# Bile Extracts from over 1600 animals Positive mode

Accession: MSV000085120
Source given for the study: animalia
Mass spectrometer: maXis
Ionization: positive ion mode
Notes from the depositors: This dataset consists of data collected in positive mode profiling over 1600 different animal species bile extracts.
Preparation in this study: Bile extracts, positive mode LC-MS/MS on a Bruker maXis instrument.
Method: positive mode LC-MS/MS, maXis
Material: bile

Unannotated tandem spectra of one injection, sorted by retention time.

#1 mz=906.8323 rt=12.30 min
226.9523 100
362.9231 40
430.9150 26
498.8925 10
158.9671 9
294.9389 8
362.8531 7
837.6291 7
566.8970 6
634.8627 6
226.8870 6
200.9615 5
582.9159 5
216.9217 5
603.5270 5
500.8346 5
604.5157 5
349.4233 5

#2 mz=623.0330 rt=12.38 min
540.0080 100
623.0323 84
477.9882 54
558.0163 39
393.9717 28
475.9894 25
415.9744 19
455.9887 19
413.9709 17
331.9513 15
541.0018 15
289.9476 11
457.9866 10
371.9567 9
373.9544 8
329.9503 8
247.9367 7
351.9450 6

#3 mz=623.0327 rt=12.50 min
540.0056 100
623.0293 88
477.9875 43
558.0171 37
393.9688 27
475.9937 26
455.9836 22
413.9739 18
415.9733 17
331.9513 16
541.0084 12
351.9569 9
289.9389 9
457.9864 8
290.9271 7
478.9819 7
291.9383 6
333.9524 6

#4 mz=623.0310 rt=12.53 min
540.0045 100
623.0338 92
477.9881 41
475.9919 31
558.0139 29
393.9706 22
455.9862 21
415.9745 18
413.9721 16
541.0089 13
351.9590 13
331.9518 11
289.9380 10
287.9450 8
457.9836 6
329.9629 5
373.9627 5
352.9394 5

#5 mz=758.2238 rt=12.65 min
299.0592 100
239.0982 66
359.0246 63
167.0568 45
225.0447 32
415.0300 28
300.0573 21
503.1115 21
361.0184 19
301.0600 19
281.0491 18
429.0854 16
355.0695 15
360.0336 14
168.0607 14
344.9787 14
622.0036 12
345.9735 12

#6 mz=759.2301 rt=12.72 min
299.0627 100
359.0256 46
225.0418 39
239.0996 38
167.0552 35
300.0594 29
360.0274 24
355.0692 19
429.0858 18
361.0276 15
415.0360 13
281.0468 12
301.0528 11
356.0628 9
169.0557 9
430.0860 9
344.9785 8
503.0861 8

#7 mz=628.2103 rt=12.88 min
301.1397 100
349.0561 25
302.1429 24
223.0692 6
271.1193 6
347.9487 5
331.8969 5
225.0458 5
251.0768 5

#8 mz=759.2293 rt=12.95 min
299.0620 100
239.0940 55
359.0252 49
167.0544 45
300.0636 41
415.0353 35
360.0281 25
355.0610 23
225.0411 19
503.1056 16
221.0820 15
281.0468 12
416.0558 12
429.0779 12
240.0928 12
301.0519 11
344.9759 11
361.0220 10

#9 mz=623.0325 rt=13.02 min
540.0060 100
623.0336 90
477.9867 36
558.0164 29
475.9950 27
393.9680 25
455.9858 23
413.9765 17
331.9538 16
415.9660 13
541.0081 11
351.9597 11
289.9413 7
457.9814 7
557.9459 6
395.9692 5
353.9491 5
291.9406 5

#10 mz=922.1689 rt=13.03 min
301.1405 100
302.1422 17
319.1566 4
303.1510 4

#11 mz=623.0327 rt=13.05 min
540.0053 100
623.0304 93
477.9850 38
558.0184 36
393.9715 26
455.9841 25
475.9907 24
331.9550 18
413.9755 16
541.0131 15
415.9711 14
457.9844 9
289.9423 8
351.9549 7
353.9561 7
290.9283 6
291.9373 6
125.9918 5

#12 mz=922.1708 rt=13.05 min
301.1396 100
302.1480 21
303.1478 5
644.0229 4
643.9839 4
301.0640 3
300.1201 3

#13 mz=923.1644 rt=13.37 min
301.1373 100
302.1431 16
644.0165 7
302.1082 5
622.0493 4
643.9824 4
303.1497 3
301.0746 3

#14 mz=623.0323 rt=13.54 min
540.0059 100
623.0331 86
477.9894 39
558.0185 37
455.9879 22
393.9684 20
475.9913 18
413.9772 15
415.9722 14
541.0112 13
331.9522 11
351.9625 9
457.9851 7
289.9411 7
269.9373 6
395.9666 5
287.9475 5
353.9535 5

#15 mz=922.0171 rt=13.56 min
301.1402 100
922.0187 34
302.1442 13
644.0011 6
299.1258 3
302.0632 3
643.9302 3
303.1421 3
778.8137 3
729.9288 2
856.5237 2
749.9653 2

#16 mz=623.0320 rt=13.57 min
540.0065 100
623.0325 96
477.9881 43
558.0179 36
475.9901 25
393.9670 24
455.9878 23
413.9771 18
415.9725 16
331.9516 13
541.0073 13
351.9593 11
289.9429 9
457.9855 6
269.9371 6
333.9473 5
291.9365 5
311.9481 5

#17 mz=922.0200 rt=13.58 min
301.1375 100
922.0074 42
302.1410 21
644.0202 12
301.0892 8
622.0317 4
645.0296 3
342.1721 3
836.1495 3
301.0380 3
457.2794 3
